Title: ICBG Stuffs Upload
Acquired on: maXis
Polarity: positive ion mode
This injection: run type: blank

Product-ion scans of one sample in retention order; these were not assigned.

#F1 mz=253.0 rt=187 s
s (over 30%)	235.0, 198.9, 253.0
m (10 to 30%)	216.9, 200.9, 180.9, 203.9, 105.8, 199.0, 239.9, 191.5, 168.7, 223.6, 168.9

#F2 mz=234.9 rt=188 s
s (over 30%)	234.9, 216.9
m (10 to 30%)	218.4, 159.2, 147.0, 206.0, 180.9, 98.7, 103.4, 199.9, 199.9, 158.3, 196.9, 198.9

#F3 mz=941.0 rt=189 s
s (over 30%)	916.8, 451.5, 480.9, 424.5, 902.0, 802.6, 302.5, 860.6, 507.5, 424.5, 391.3, 569.3, 902.2, 648.7

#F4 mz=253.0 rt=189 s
s (over 30%)	235.0, 216.9, 253.0, 180.9, 198.9
m (10 to 30%)	176.7, 230.9, 235.9, 132.9, 134.9, 57.7, 182.4, 126.0, 175.0

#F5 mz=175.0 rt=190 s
s (over 30%)	157.0, 175.0, 141.0, 134.0, 138.9, 146.0
m (10 to 30%)	125.0, 159.0, 166.0, 120.9, 152.9, 127.0, 123.4, 124.0

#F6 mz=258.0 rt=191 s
s (over 30%)	216.9, 202.9, 201.9, 198.9, 178.0, 67.4, 236.7, 134.9, 218.9, 175.0, 178.9, 234.9, 155.0, 196.9

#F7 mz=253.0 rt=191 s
s (over 30%)	235.0, 198.9, 199.9, 208.9, 235.9, 253.0, 216.9, 182.9, 165.2
m (10 to 30%)	164.6, 139.0, 218.9, 110.6, 181.9

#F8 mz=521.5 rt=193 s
s (over 30%)	257.0, 317.9, 256.2, 342.9, 434.0, 221.9, 454.0, 451.5, 189.9, 431.9, 406.9, 105.9, 247.9, 283.9

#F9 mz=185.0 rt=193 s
s (over 30%)	116.0, 143.0, 98.0, 134.0, 125.0, 167.0, 136.9, 100.6
m (10 to 30%)	127.0, 126.0, 175.0, 146.0, 152.0, 107.0

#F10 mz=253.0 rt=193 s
s (over 30%)	234.9, 216.9, 198.9, 199.9, 165.9, 180.9, 253.0
m (10 to 30%)	135.0, 157.0, 195.5, 199.9, 151.0, 181.1, 177.9

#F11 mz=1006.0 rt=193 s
s (over 30%)	1006.0, 790.0, 351.0, 944.0, 753.7, 944.0, 729.3, 886.2
m (10 to 30%)	845.9, 658.0, 86.9, 717.2, 745.2, 944.1

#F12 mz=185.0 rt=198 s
s (over 30%)	134.0, 116.0, 125.0, 139.0, 127.9, 135.0, 121.0
m (10 to 30%)	102.8, 155.5, 165.0, 185.0, 89.0, 107.0, 135.0

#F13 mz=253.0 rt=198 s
s (over 30%)	235.0, 198.9, 216.9, 180.9
m (10 to 30%)	253.0, 236.9, 236.9, 151.0, 134.9, 226.2, 195.0, 212.9, 51.2, 185.9

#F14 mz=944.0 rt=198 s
s (over 30%)	944.0
m (10 to 30%)	452.0, 342.9, 480.5, 740.2, 451.5, 678.7, 442.5, 312.5, 784.7, 812.6, 572.3, 398.0, 688.0

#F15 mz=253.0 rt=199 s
s (over 30%)	198.9, 235.0, 216.9
m (10 to 30%)	253.0, 235.9, 180.9, 203.5, 199.9, 182.9, 185.9, 235.0, 188.3, 210.0, 126.4

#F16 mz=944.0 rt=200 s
s (over 30%)	944.0, 453.0, 404.5, 395.5, 691.3
m (10 to 30%)	442.5, 312.5, 677.9, 876.6, 451.5, 226.9, 489.6, 389.5, 858.6

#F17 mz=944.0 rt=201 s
s (over 30%)	944.0, 451.5, 566.0
m (10 to 30%)	405.0, 902.0, 507.5, 409.8, 687.8, 259.9, 292.4, 577.9, 480.5, 732.0, 782.3

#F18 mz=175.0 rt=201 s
s (over 30%)	139.0, 134.9, 157.0, 175.0, 143.0, 134.0
m (10 to 30%)	82.5, 162.0, 54.6, 152.9, 46.5, 157.7, 95.6, 141.0

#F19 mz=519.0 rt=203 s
s (over 30%)	454.9, 176.0, 321.9, 368.1, 411.9, 257.0, 151.0, 128.5, 259.9, 156.0, 386.5, 320.9, 413.9, 376.8

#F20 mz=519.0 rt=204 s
s (over 30%)	342.9, 413.9, 431.9, 321.9, 433.9, 246.5, 247.9, 261.4, 291.5, 78.6, 321.5, 331.9, 360.9, 319.9

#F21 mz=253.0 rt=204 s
s (over 30%)	234.9, 198.9
m (10 to 30%)	216.9, 191.9, 240.9, 110.8, 181.9, 162.9, 222.3, 232.9, 164.6, 201.0, 237.1, 231.9

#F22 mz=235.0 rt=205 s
s (over 30%)	235.0, 168.9, 216.9, 198.9, 180.9, 184.9, 203.2, 210.9, 61.7, 143.0, 175.0, 140.9, 147.0, 50.8

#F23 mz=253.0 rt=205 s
s (over 30%)	234.9, 216.9, 198.9, 253.0, 236.9
m (10 to 30%)	180.9, 217.9, 136.9, 76.7, 178.9, 145.7, 157.0, 88.1, 168.9

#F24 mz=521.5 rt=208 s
s (over 30%)	95.0, 395.5, 329.5, 339.5, 362.4, 52.5, 235.5, 448.4, 331.0, 320.5, 254.5, 347.5, 459.7, 434.0

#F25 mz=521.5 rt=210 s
s (over 30%)	339.5, 433.9, 328.5, 169.0, 154.0, 312.5, 368.5, 256.5, 368.5, 329.5, 330.5, 340.0, 397.5, 453.9

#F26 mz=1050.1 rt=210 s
s (over 30%)	129.1, 503.8
m (10 to 30%)	688.1, 943.7, 130.1, 1005.9, 87.5, 764.2, 1006.3, 1005.2, 1006.0, 933.6, 789.6, 882.0

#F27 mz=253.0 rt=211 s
s (over 30%)	235.0, 216.9, 183.9
m (10 to 30%)	198.9, 253.0, 95.0, 187.9, 176.9, 208.9, 163.9, 199.2, 70.7, 175.5, 224.4

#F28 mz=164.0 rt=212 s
s (over 30%)	143.0, 116.5, 134.0, 135.0, 143.5, 153.0, 157.0, 125.0, 107.0, 116.0, 89.0, 60.4, 98.0, 134.9

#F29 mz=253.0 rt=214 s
s (over 30%)	235.0, 216.9, 198.9, 252.9, 230.9
m (10 to 30%)	131.0, 150.5, 217.0, 60.8, 236.9, 213.8, 167.9, 200.9, 124.5

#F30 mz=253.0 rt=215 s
s (over 30%)	235.0, 198.9, 253.0, 216.9, 208.9
m (10 to 30%)	181.1, 237.0, 239.9, 183.9, 88.3, 154.9, 157.0, 190.9, 225.0

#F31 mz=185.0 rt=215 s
s (over 30%)	143.0, 134.0, 125.0, 157.0, 116.0, 98.0, 107.0, 164.0, 153.0, 136.9
m (10 to 30%)	125.5, 154.0, 134.5, 89.9

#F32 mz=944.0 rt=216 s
s (over 30%)	944.0
m (10 to 30%)	498.5, 451.5, 350.0, 845.6, 386.5, 635.9, 395.5, 397.5, 474.0, 679.0, 737.6, 901.2, 571.8

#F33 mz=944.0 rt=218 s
s (over 30%)	944.0, 396.0, 511.5, 638.7, 347.0, 448.9, 370.0, 579.9, 851.9, 255.0, 827.7, 405.5, 790.0, 386.6

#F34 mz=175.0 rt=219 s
s (over 30%)	175.0, 157.0
m (10 to 30%)	85.8, 126.9, 100.9, 93.8, 58.8, 116.9, 134.0, 137.0, 114.0, 140.9, 134.5, 103.1

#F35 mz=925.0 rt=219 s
s (over 30%)	922.0, 923.0
m (10 to 30%)	678.0, 790.0
w (up to 10%)	566.0, 679.0, 791.0, 453.9, 546.0, 544.0, 321.9, 250.9, 922.2, 566.9

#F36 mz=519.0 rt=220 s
s (over 30%)	321.9, 433.9, 453.9, 229.9, 247.9, 329.5, 454.9, 478.5, 217.5, 444.3, 112.0, 320.9, 340.0, 361.0

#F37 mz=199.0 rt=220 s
s (over 30%)	175.0, 157.0, 139.0, 141.0, 159.0, 122.9
m (10 to 30%)	152.9, 112.4, 171.0, 173.0, 143.0, 158.0, 84.5, 117.0

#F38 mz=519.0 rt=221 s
s (over 30%)	395.5, 320.9, 348.5, 320.5, 169.0, 245.9, 249.0, 185.9, 453.9, 226.5, 339.5, 386.8, 369.0, 304.5

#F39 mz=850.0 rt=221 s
s (over 30%)	808.0, 676.0, 543.9, 84.3, 809.0
m (10 to 30%)	656.0, 150.0, 544.1, 320.0, 455.1, 768.2, 451.9, 788.0, 562.9

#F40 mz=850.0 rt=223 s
s (over 30%)	808.0, 564.0
m (10 to 30%)	676.0, 552.0, 391.9, 810.0, 809.0, 715.7, 162.0, 669.2, 177.0, 424.4, 694.2, 579.4

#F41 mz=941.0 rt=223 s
s (over 30%)	451.5, 385.5, 750.6, 658.0, 922.0, 507.9, 368.5, 409.9, 908.6, 506.7, 397.9, 509.0, 563.9, 509.5

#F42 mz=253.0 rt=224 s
s (over 30%)	235.0, 198.9, 216.9, 218.9, 236.9, 126.1, 246.0, 76.4, 210.5, 104.3
m (10 to 30%)	252.9, 171.0, 197.8, 57.8

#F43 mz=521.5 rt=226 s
s (over 30%)	339.5, 395.5, 342.9, 229.9, 365.0, 302.5, 362.9, 320.9, 292.5, 456.9, 227.4, 368.5, 69.9, 404.5

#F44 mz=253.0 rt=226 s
s (over 30%)	234.9, 198.9, 216.9
m (10 to 30%)	203.9, 189.9, 168.9, 175.0, 242.9, 200.9, 79.0, 210.9, 208.9, 217.9, 220.9

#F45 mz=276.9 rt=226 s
s (over 30%)	235.0, 216.9, 162.9, 217.0, 134.9, 198.9, 153.0, 236.9, 234.4, 115.9
m (10 to 30%)	167.9, 201.4, 193.9, 75.8

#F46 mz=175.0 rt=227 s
s (over 30%)	157.0, 139.0, 175.0, 120.9, 134.0, 116.0
m (10 to 30%)	134.0, 143.0, 125.5, 116.9, 126.0, 104.0, 105.1, 122.9

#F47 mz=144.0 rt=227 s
s (over 30%)	134.9, 134.0, 115.0, 89.0, 92.6
m (10 to 30%)	116.9, 122.0, 94.2, 116.0, 116.0

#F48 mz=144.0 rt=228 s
s (over 30%)	134.0, 89.0, 116.0, 100.9, 116.9, 135.9, 118.9
m (10 to 30%)	138.9

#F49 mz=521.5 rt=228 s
s (over 30%)	342.9, 312.5, 160.6, 351.0, 453.9, 187.5, 299.9, 395.8, 329.5, 247.0, 308.9, 387.0, 395.5, 291.5

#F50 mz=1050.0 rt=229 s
s (over 30%)	129.0, 471.5, 95.6, 766.7, 828.6, 1008.0, 130.0, 772.6, 528.9, 897.1
m (10 to 30%)	786.0, 907.1, 996.0, 129.4

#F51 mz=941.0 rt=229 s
s (over 30%)	342.4, 498.5, 507.5, 836.8, 231.1, 463.8, 546.0, 184.2, 752.7, 769.6, 503.9, 770.0, 566.0, 642.0

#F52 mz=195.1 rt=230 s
s (over 30%)	175.0, 153.0, 139.0, 157.0, 134.9
m (10 to 30%)	155.0, 121.0, 171.0, 151.7, 194.9, 128.1, 58.6, 52.7, 138.0

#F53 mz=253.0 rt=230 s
s (over 30%)	235.0, 216.9, 235.9, 198.9
m (10 to 30%)	121.1, 185.9, 199.0, 252.9, 205.1, 230.9, 158.9, 231.4, 199.0, 151.0

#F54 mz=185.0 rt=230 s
s (over 30%)	125.0, 139.8, 116.0, 141.1, 135.0, 117.0, 143.0
m (10 to 30%)	108.0, 134.0, 134.9, 107.5, 118.9, 141.0, 146.0

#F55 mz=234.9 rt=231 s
s (over 30%)	235.0, 198.9, 216.9, 141.0, 200.2, 200.9, 232.9, 101.2, 132.9, 196.9, 178.9, 173.0, 191.9, 200.9

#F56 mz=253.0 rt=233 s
s (over 30%)	234.9, 198.9, 216.9, 253.0, 121.0
m (10 to 30%)	237.0, 157.0, 60.8, 158.9, 180.9, 208.9, 209.9, 79.8, 116.8

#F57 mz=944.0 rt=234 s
s (over 30%)	944.0, 736.9
m (10 to 30%)	507.5, 442.5, 205.0, 706.2, 842.6, 151.0, 541.9, 233.1, 941.0, 119.4, 719.3, 400.2

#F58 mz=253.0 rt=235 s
s (over 30%)	234.9, 203.9, 198.9, 171.7
m (10 to 30%)	216.9, 242.9, 158.5, 195.2, 186.9, 191.9, 119.9, 231.9, 227.0, 252.9

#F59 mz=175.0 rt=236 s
s (over 30%)	175.0, 143.0, 138.9
m (10 to 30%)	111.8, 105.4, 163.5, 151.0, 157.0, 123.0, 134.9, 76.1, 103.9, 46.9, 140.9

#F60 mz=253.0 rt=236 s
s (over 30%)	234.9, 198.9, 216.9
m (10 to 30%)	208.9, 123.7, 241.9, 236.0, 50.9, 205.0, 149.9, 200.9, 253.0, 180.3, 118.0

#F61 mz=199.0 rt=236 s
s (over 30%)	139.0, 157.0, 159.0, 121.0
m (10 to 30%)	176.0, 117.0, 115.3, 122.9, 193.0, 175.0, 195.1, 136.0, 189.0, 141.0

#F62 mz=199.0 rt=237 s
s (over 30%)	175.0, 157.0, 123.0, 139.0, 141.0, 159.0, 120.9, 138.9, 109.5, 96.4, 123.0, 71.6, 124.7, 176.0

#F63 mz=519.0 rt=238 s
s (over 30%)	453.9, 340.0, 321.9, 433.9, 339.5, 454.9, 339.9, 263.9, 166.0, 169.0, 176.0, 312.5, 339.5, 304.0

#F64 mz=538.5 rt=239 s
s (over 30%)	395.5, 339.5, 348.5, 329.5, 330.5, 338.5, 357.9, 282.5, 328.5, 207.0, 257.0, 312.5, 367.5, 271.8

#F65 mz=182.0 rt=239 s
s (over 30%)	134.0, 116.0, 107.0, 142.0, 131.0, 143.0, 127.9
m (10 to 30%)	175.0, 125.0, 125.0, 97.1, 114.0, 98.0, 123.1

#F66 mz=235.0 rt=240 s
s (over 30%)	198.9, 235.0, 180.9, 128.9, 52.7, 231.9, 116.9
m (10 to 30%)	216.9, 176.9, 121.0, 123.0, 146.5, 150.9, 179.1

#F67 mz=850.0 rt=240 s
s (over 30%)	808.0, 120.1, 676.0
m (10 to 30%)	809.0, 841.3, 157.0, 606.8, 676.2, 326.5, 682.4, 712.2, 676.1, 694.0, 212.9

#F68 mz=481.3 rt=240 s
s (over 30%)	481.3
m (10 to 30%)	291.9, 332.9, 207.5, 299.2, 267.0, 477.6, 238.0, 241.6, 281.1, 368.9, 320.0, 389.8, 464.9

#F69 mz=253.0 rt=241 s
s (over 30%)	234.9, 198.9, 216.9, 253.0
m (10 to 30%)	186.9, 236.9, 231.0, 249.4, 166.4, 208.9, 180.0, 187.1, 90.6, 235.9

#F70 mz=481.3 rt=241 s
s (over 30%)	481.3
m (10 to 30%)	300.9, 233.0, 394.8, 331.8, 367.4, 171.1, 387.0, 426.2, 386.3, 269.9, 216.1, 311.0, 388.0

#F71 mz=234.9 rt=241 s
s (over 30%)	234.9, 198.9, 216.9, 168.9, 232.9, 173.1, 218.9, 180.9, 168.0
m (10 to 30%)	132.9, 125.0, 45.1, 151.0, 215.0

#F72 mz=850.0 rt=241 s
s (over 30%)	808.0, 138.7
m (10 to 30%)	176.0, 198.2, 411.9, 809.1, 642.7, 309.0, 809.0, 673.2, 204.1, 473.9, 676.0, 677.9

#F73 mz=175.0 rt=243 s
s (over 30%)	157.0, 175.0, 139.0, 158.0, 146.0, 153.5, 117.2, 82.4, 116.9, 132.9, 134.0, 118.9, 133.0, 135.0

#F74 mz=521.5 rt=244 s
s (over 30%)	247.9, 321.9, 395.5, 451.5, 339.5, 332.2, 404.5, 351.0, 292.5, 301.5, 498.5, 312.5, 162.4, 329.5

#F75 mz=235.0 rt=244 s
s (over 30%)	234.9, 198.9, 180.9, 215.4, 199.0
m (10 to 30%)	187.0, 180.9, 130.2, 139.0, 227.0, 200.9, 206.9, 116.9, 218.9

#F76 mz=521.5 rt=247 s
s (over 30%)	454.9, 176.0, 395.5, 386.5, 95.0, 256.5, 257.0, 454.0, 247.9, 249.0, 371.0, 265.5, 278.0, 362.8

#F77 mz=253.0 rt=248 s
s (over 30%)	234.9, 198.9
m (10 to 30%)	218.9, 191.9, 253.0, 207.9, 134.9, 92.1, 200.9, 130.9, 158.9, 232.1, 104.9, 185.9

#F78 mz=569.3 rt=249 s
s (over 30%)	569.3, 327.9, 170.1
m (10 to 30%)	351.4, 395.5, 503.8, 341.5, 553.8, 451.8, 369.4, 151.0, 185.6, 474.8, 389.8

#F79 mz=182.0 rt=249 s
s (over 30%)	134.0, 143.0, 134.9, 125.0, 135.0, 157.0, 138.9, 121.0, 130.9, 127.0, 89.0
m (10 to 30%)	114.0, 113.0, 143.0

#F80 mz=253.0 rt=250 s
s (over 30%)	234.9, 216.9, 180.9, 198.9, 139.0
m (10 to 30%)	253.0, 231.9, 181.1, 152.0, 105.1, 215.8, 174.5, 56.0, 107.1

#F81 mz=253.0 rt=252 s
s (over 30%)	234.9, 253.0, 198.9, 167.9
m (10 to 30%)	208.9, 218.9, 237.0, 160.9, 204.4, 210.9, 236.0, 190.0, 102.1, 139.0

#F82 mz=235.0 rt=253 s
s (over 30%)	216.9, 218.9, 235.0, 198.9, 66.6, 101.6, 167.6, 134.9, 184.0, 130.9, 203.1, 94.9, 102.0, 182.9

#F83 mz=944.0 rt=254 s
s (over 30%)	944.0, 808.1
m (10 to 30%)	555.3, 411.8, 791.1, 158.1, 507.5, 452.5, 451.5, 507.5, 689.4, 806.6, 704.2, 239.1

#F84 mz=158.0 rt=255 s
s (over 30%)	143.0, 134.0, 116.0, 125.0, 148.0
m (10 to 30%)	89.0, 98.0, 158.0, 120.9, 134.5, 135.9, 134.9, 153.0
w (up to 10%)	121.9

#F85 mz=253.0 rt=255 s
s (over 30%)	235.0, 253.0
m (10 to 30%)	198.9, 236.0, 200.9, 117.1, 212.9, 173.0, 208.9, 149.1, 168.9, 60.7, 203.1, 181.0

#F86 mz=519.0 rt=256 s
s (over 30%)	247.9, 151.0, 176.0, 299.9, 167.9, 414.8, 454.0, 434.9, 292.5, 339.9, 454.9, 95.0, 339.7, 108.7

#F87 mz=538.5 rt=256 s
s (over 30%)	395.5, 348.5, 454.9, 228.0, 376.6, 460.5, 470.9, 368.5, 396.0, 424.5, 442.5, 321.9, 377.9, 386.9

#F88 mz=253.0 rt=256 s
s (over 30%)	234.9, 253.0, 198.9, 203.5, 117.0
m (10 to 30%)	235.9, 216.9, 191.0, 106.1, 196.4, 153.0, 230.9, 233.4, 179.0

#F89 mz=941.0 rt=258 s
s (over 30%)	702.2, 396.0, 398.5, 813.0, 593.8, 566.1, 134.0, 925.7, 457.3, 498.5, 648.7, 713.9, 718.8, 678.0

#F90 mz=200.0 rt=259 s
s (over 30%)	175.0, 159.0, 157.0, 176.0, 141.0, 195.0
m (10 to 30%)	93.8, 49.6, 115.2, 121.0, 123.2, 150.9, 122.9, 169.0

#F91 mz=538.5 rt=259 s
s (over 30%)	395.5, 339.5, 348.5, 330.5, 349.0, 145.2, 368.5, 353.8, 394.2
m (10 to 30%)	292.5, 350.9, 393.6, 404.5, 151.0
